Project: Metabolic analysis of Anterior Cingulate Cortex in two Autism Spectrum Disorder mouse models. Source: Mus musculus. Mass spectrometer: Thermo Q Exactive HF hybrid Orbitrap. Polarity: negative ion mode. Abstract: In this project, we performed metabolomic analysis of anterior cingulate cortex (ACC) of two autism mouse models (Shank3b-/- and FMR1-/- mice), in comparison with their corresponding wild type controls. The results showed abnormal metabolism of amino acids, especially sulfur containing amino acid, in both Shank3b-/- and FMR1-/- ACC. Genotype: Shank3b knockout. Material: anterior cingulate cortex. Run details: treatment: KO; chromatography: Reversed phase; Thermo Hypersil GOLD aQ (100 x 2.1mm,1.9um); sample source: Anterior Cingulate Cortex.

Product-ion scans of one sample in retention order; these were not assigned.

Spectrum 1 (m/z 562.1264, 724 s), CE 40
"509.8250","46"
"502.1044","100"
"498.8398","38"
"302.2785","41"
"227.0632","35"
"101.0703","36"

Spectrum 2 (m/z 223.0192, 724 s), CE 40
"223.0218","100"
"89.0026","23"
"73.0636","15"
"58.9041","15"

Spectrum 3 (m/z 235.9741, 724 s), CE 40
"235.9740","5"
"191.9846","7"
"59.0140","100"

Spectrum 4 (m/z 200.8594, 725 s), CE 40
"200.8596","71"
"99.9261","100"

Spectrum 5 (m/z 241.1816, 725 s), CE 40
"241.1810","100"
"209.1095","5"
"169.9372","4"
"142.9252","6"
"141.9281","12"
"140.9311","10"
"69.9270","4"
"59.0140","20"

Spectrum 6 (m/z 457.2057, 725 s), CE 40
"302.3136","34"
"302.2787","61"
"189.0128","30"
"119.0508","100"
"97.0299","57"

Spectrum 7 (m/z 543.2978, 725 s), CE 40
"472.7117","22"
"338.3220","21"
"302.3019","35"
"246.1602","20"
"157.1242","90"
"131.0142","100"
"108.8816","20"

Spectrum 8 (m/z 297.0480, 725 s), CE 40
"297.0470","100"
"149.0102","68"
"116.9287","33"

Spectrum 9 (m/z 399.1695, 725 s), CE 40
"399.1717","12"
"352.8371","6"
"172.9574","13"
"154.9479","100"
"92.1221","6"
"82.0589","7"
"74.0683","6"

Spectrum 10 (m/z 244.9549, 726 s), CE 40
"244.9555","47"
"143.9255","8"
"142.9254","100"

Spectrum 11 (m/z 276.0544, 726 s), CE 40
"276.0537","49"
"233.0446","13"
"232.0477","34"
"145.0299","35"
"144.0334","44"
"143.9251","17"
"142.9262","13"
"131.0142","100"
"130.0177","93"

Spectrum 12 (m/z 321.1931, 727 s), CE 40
"321.1930","100"
"305.1601","4"
"303.1823","46"
"287.1510","8"
"150.9894","8"
"142.9255","6"
"141.9271","4"
"134.9945","4"
"131.8314","4"
"94.9809","9"
"76.9703","47"

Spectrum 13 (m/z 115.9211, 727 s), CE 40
"115.9210","100"
"99.9261","40"

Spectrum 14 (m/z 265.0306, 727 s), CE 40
"265.0336","25"
"247.0195","8"
"230.0531","6"
"221.0233","21"
"209.9392","5"
"198.1097","6"
"142.9251","12"
"137.1773","6"
"133.0095","100"
"132.0127","6"
"131.0139","22"
"85.0301","6"
"57.0031","5"

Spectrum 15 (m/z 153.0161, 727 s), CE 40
"153.0162","19"
"133.0098","100"
"111.8957","4"
"77.6616","5"
"69.4458","4"

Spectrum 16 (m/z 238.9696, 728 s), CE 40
"194.9072","10"
"157.1238","75"
"116.9288","19"
"59.0140","100"

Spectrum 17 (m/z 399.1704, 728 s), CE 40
"399.1714","10"
"199.8542","6"
"172.9559","7"
"154.9479","100"

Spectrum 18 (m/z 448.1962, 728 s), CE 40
"376.4677","95"
"280.6163","87"
"249.4572","100"
"243.1399","85"
"133.1497","87"
"124.8076","80"
"89.0754","91"
"87.7768","77"
"85.4191","97"
"57.3662","82"

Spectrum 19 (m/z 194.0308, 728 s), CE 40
"176.8958","76"
"161.8815","51"
"131.0151","88"
"130.0170","67"
"59.0140","100"

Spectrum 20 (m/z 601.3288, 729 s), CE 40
"528.7560","62"
"486.0386","56"
"388.3897","55"
"306.0782","95"
"302.2879","100"
"271.0662","54"
"235.1803","56"
"136.0623","54"
"90.1120","60"

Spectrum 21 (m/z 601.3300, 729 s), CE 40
"320.9986","67"
"307.1719","67"
"302.2992","100"
"270.8653","59"
"200.8518","68"
"170.8706","64"

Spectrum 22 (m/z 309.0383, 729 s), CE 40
"142.9253","100"
"73.0713","76"

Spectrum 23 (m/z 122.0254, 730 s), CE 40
"122.0250","58"
"94.0301","100"
"74.9753","12"
"66.0351","30"
"56.9420","11"

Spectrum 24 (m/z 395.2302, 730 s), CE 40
"314.8926","76"
"302.2958","100"
"119.8841","56"
"73.8875","45"
"53.9717","52"

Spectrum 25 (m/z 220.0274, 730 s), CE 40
"220.0273","100"
"204.7951","2"
"202.8513","2"
"202.0165","3"
"143.9251","5"
"118.9255","2"
"117.9290","4"
"89.0029","9"
"88.0059","5"
"87.0067","2"
"86.0104","2"

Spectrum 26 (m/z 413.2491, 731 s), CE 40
"331.8691","36"
"302.3040","56"
"214.2535","32"
"182.7802","31"
"168.9632","100"
"120.0133","76"
"87.0651","32"

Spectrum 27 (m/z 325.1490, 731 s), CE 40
"325.1472","100"
"183.0122","50"
"170.0053","9"
"160.9368","9"
"125.8317","10"

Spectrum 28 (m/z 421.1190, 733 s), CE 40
"421.1171","100"
"224.8718","25"
"208.1809","26"
"149.1228","25"
"96.8719","25"
"55.0019","25"

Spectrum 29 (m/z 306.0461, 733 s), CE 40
"306.0461","17"
"288.0348","100"
"268.2275","10"
"248.9875","10"
"244.0267","11"
"175.0208","81"
"174.0244","76"
"138.0703","10"
"131.0139","24"
"130.0172","15"
"106.8631","9"
"103.8994","11"

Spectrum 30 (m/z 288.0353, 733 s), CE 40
"288.0367","100"
"142.9254","30"
"136.9440","14"
"76.3051","14"
"55.5941","13"

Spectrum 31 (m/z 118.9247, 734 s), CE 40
"118.9246","100"
"101.9306","1"
"101.9243","5"
"101.1329","1"
"99.9259","2"
"58.0278","1"

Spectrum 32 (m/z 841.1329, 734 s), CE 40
"234.9777","40"
"208.1100","49"
"180.1134","50"
"129.0673","61"
"128.0359","89"
"127.0513","80"
"110.0250","68"
"96.0093","100"
"87.0565","49"

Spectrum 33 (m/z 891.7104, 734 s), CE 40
"734.3218","84"
"549.3132","92"
"128.0361","100"
"96.0093","88"

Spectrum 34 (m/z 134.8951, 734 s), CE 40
"134.8951","100"
"118.8545","1"
"117.9196","1"
"99.9261","5"
"93.0351","1"

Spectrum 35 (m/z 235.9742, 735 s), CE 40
"235.9741","4"
"191.9847","7"
"59.0140","100"

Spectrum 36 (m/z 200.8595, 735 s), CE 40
"200.8597","68"
"99.9261","100"
"59.0141","14"

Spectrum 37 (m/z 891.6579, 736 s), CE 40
"467.0809","45"
"381.9085","43"
"255.9814","43"
"236.0888","41"
"208.1096","42"
"133.8587","41"
"128.0350","54"
"127.0516","82"
"110.0245","66"
"96.0092","100"
"87.0569","54"

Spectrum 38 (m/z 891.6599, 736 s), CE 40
"475.4491","34"
"437.4586","34"
"313.3661","31"
"287.1363","28"
"208.1091","59"
"197.7720","30"
"153.0305","41"
"129.0672","53"
"128.0355","100"
"114.9112","28"
"109.0411","29"
"96.0093","52"
"91.0954","32"
"87.0563","59"

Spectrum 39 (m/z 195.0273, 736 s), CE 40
"176.8956","100"
"131.0139","46"
"85.7187","24"

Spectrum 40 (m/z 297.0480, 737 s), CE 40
"297.0462","100"
"281.0166","13"
"264.9854","32"
"149.0103","68"
"133.9858","15"
"126.1296","10"
"125.1566","11"
"123.8342","10"

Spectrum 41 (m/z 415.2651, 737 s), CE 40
"302.3002","88"
"280.3025","19"
"250.8609","23"
"120.0129","100"

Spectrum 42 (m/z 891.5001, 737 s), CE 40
"394.4775","38"
"322.8864","38"
"225.8437","41"
"172.9366","34"
"139.0254","34"
"129.0678","44"
"128.0361","100"
"127.0516","81"
"110.0249","38"
"109.0405","55"
"96.0095","79"
"87.0566","54"

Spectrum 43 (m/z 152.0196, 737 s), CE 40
"152.0195","16"
"149.1187","4"
"133.0096","42"
"132.0132","100"

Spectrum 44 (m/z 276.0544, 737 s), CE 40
"276.0536","56"
"248.2205","11"
"232.0470","27"
"149.1206","11"
"145.0293","46"
"144.0331","46"
"132.0021","11"
"131.0140","100"
"130.0175","96"
"129.8978","12"
"109.1004","12"
"101.1337","12"

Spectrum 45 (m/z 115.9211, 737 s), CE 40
"115.9210","100"
"99.9261","38"

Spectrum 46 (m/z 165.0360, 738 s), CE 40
"149.0103","28"
"145.0307","100"
"95.1170","22"

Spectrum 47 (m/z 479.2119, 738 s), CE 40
"479.2095","100"
"305.8714","21"
"302.2736","75"
"252.9974","24"
"116.9294","38"
"86.9665","18"

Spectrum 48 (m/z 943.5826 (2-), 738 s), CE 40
"1329.0741","83"
"1063.6495","75"
"1029.4236","66"
"1017.4672","87"
"1008.7086","70"
"992.4354","67"
"926.5237","65"
"921.2359","81"
"904.5856","68"
"625.1890","70"
"623.2933","63"
"571.8525","56"
"208.1092","100"
"167.0470","65"

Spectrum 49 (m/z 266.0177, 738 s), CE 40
"266.0178","100"
"248.0076","32"
"233.9912","27"
"200.2159","20"
"120.9772","31"
"60.0919","19"
"59.0052","17"

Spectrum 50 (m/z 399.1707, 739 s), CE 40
"399.1742","9"
"302.3116","17"
"302.2696","11"
"221.2192","5"
"190.8308","5"
"172.9593","6"
"154.9479","100"
"92.9266","5"

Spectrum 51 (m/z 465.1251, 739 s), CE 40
"465.1225","65"
"299.8408","48"
"289.1117","41"
"116.9291","100"
"97.8675","44"
"77.0898","41"
"59.0641","36"

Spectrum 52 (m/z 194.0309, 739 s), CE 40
"157.8229","45"
"131.0141","51"
"130.0178","53"
"59.0141","100"

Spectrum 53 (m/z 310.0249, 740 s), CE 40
"292.0151","100"
"184.2989","57"
"149.2754","51"
"59.8695","47"
"54.4823","51"

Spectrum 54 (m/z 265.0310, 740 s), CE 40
"265.0302","23"
"221.0235","16"
"142.9248","15"
"133.0094","100"
"131.0138","27"

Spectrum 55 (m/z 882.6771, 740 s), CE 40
"264.1583","54"
"128.0363","100"
"127.0520","50"
"109.0411","48"
"96.0094","68"

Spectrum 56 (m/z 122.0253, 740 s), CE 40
"122.0250","79"
"94.0301","100"
"66.0351","54"

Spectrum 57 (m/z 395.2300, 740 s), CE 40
"302.2908","100"
"158.5184","21"
"106.2678","19"
"59.0142","41"
"55.5320","19"

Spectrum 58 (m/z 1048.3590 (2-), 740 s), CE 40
"1242.6847","84"
"1224.1990","78"
"1139.7346","63"
"1107.9441","80"
"1097.9642","70"
"1059.7106","72"
"1023.8723","100"
"1023.4502","77"
"862.9665","58"
"826.3391","65"
"226.1195","60"
"208.1098","82"
"198.0876","58"
"180.0773","90"

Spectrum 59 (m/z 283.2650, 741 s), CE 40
"283.3397","2"
"283.2651","100"

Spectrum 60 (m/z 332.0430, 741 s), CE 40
"332.0410","63"
"302.3116","100"
"302.2697","81"
"240.1300","40"
"142.9250","94"

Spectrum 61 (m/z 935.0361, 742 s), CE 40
"873.1951","74"
"517.0273","61"
"332.4040","58"
"302.3102","86"
"204.2126","61"
"127.0526","100"
"96.0094","81"
"87.0566","61"

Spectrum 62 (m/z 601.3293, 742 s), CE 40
"565.4580","47"
"374.4081","47"
"302.2849","100"
"257.6519","45"
"238.3953","53"
"97.5198","43"
"91.8457","44"
"50.6576","44"

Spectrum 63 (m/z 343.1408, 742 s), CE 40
"343.1410","44"
"177.9044","31"
"142.9255","100"
"141.9295","42"
"99.9263","26"
"70.0882","25"
"55.9969","24"

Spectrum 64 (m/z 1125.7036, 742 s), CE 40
"988.5142","100"
"731.7277","81"
"441.7296","93"
"286.9960","90"
"230.2785","88"
"193.9778","87"
"117.1000","86"

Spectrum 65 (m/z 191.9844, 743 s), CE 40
"170.4673","6"
"154.3290","5"
"124.3286","5"
"94.7325","5"
"71.3241","6"
"61.9680","5"
"60.4209","5"
"59.0140","100"
"58.5923","5"

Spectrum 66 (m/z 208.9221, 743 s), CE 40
"208.9229","11"
"178.9117","100"
"149.1212","9"
"136.0365","8"
"101.1412","12"
"77.9452","10"

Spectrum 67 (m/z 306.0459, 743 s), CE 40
"306.0461","20"
"302.3198","9"
"289.0312","9"
"288.0351","100"
"262.0403","14"
"244.0282","14"
"224.8496","8"
"175.0211","90"
"174.0246","93"
"172.9557","11"
"131.0139","23"
"130.0178","18"
"129.8438","8"

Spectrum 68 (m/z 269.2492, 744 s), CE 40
"269.2492","100"
"59.9901","15"

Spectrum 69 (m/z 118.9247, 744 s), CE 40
"118.9246","100"
"101.9243","4"
"100.9264","1"
"99.9259","2"
"73.0767","1"

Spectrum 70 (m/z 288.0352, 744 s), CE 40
"288.0357","100"
"276.3062","13"
"221.0238","14"
"142.9253","23"
"113.0883","11"
"101.1405","13"

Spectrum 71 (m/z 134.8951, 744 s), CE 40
"134.8951","100"
"99.9262","6"
"92.0403","1"

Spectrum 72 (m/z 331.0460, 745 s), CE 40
"331.0445","22"
"313.0339","16"
"251.0069","10"
"142.9254","100"
"59.0141","12"

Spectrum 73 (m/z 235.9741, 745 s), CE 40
"235.9742","5"
"191.9845","8"
"59.0140","100"

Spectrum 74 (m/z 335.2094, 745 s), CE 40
"335.2090","100"
"303.1830","52"
"302.2900","28"
"170.9289","17"
"149.1332","26"
"142.9254","22"
"69.0346","31"
"56.9682","18"

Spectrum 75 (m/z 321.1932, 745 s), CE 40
"304.1835","99"
"255.1612","25"
"243.0510","28"
"217.9612","24"
"179.1804","26"
"142.9256","100"
"141.9297","28"
"101.1398","38"
"77.9700","33"
"76.9703","95"

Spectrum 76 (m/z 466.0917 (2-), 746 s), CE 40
"666.2976","51"
"447.6097","54"
"409.6576","48"
"342.9661","54"
"274.0483","89"
"186.3131","54"
"178.0283","66"
"121.0299","100"
"101.3852","48"
"80.9199","54"

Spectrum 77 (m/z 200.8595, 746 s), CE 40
"200.8598","67"
"99.9262","100"

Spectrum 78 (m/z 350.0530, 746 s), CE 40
"219.0283","94"
"218.0328","81"
"162.0236","76"
"95.0798","100"
"92.0536","75"

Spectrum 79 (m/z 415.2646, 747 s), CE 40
"257.2656","22"
"120.0128","100"
"77.9793","20"

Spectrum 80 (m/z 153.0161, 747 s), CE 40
"153.0163","16"
"133.0097","100"
"106.2666","5"
"94.4888","5"
"71.4029","5"
"67.5053","5"
"52.9208","5"

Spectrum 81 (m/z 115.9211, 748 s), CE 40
"115.9210","100"
"99.9261","40"

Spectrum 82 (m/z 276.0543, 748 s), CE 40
"276.0544","56"
"261.8647","14"
"233.0442","13"
"232.0465","41"
"208.1128","10"
"145.0300","41"
"144.0332","38"
"142.9250","15"
"131.0141","100"
"130.0174","85"

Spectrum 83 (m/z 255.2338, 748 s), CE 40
"255.2338","100"
"134.9456","1"

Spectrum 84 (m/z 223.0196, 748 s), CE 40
"223.0221","100"
"179.0118","13"
"89.0028","11"
"65.8924","10"

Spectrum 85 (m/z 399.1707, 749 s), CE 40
"399.1703","11"
"172.9582","8"
"154.9478","100"

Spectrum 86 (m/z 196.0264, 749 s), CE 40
"188.0488","22"
"177.0169","41"
"176.0202","57"
"133.0099","73"
"132.0135","100"

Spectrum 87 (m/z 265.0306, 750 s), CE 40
"265.0340","24"
"221.0242","22"
"149.1207","5"
"142.9254","11"
"133.0096","100"
"131.0143","21"
"122.9953","4"
"101.1400","6"

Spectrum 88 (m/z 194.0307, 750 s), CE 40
"176.8952","47"
"130.0177","68"
"103.9818","44"
"59.0141","100"

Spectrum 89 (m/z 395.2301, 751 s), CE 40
"185.0514","27"
"128.9227","28"
"71.9792","29"
"59.0139","100"

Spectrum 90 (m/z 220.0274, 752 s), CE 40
"220.0271","100"
"202.8511","3"
"202.0174","3"
"143.9251","6"
"118.9255","2"
"107.0128","2"
"89.0028","9"
"88.0060","4"
"87.0069","2"
"55.0067","2"

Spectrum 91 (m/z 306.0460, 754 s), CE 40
"306.0448","26"
"302.2951","18"
"296.8691","8"
"288.0348","100"
"262.0411","11"
"244.0298","8"
"175.0211","81"
"174.0247","92"
"131.0139","26"
"130.0178","16"
"97.9733","7"
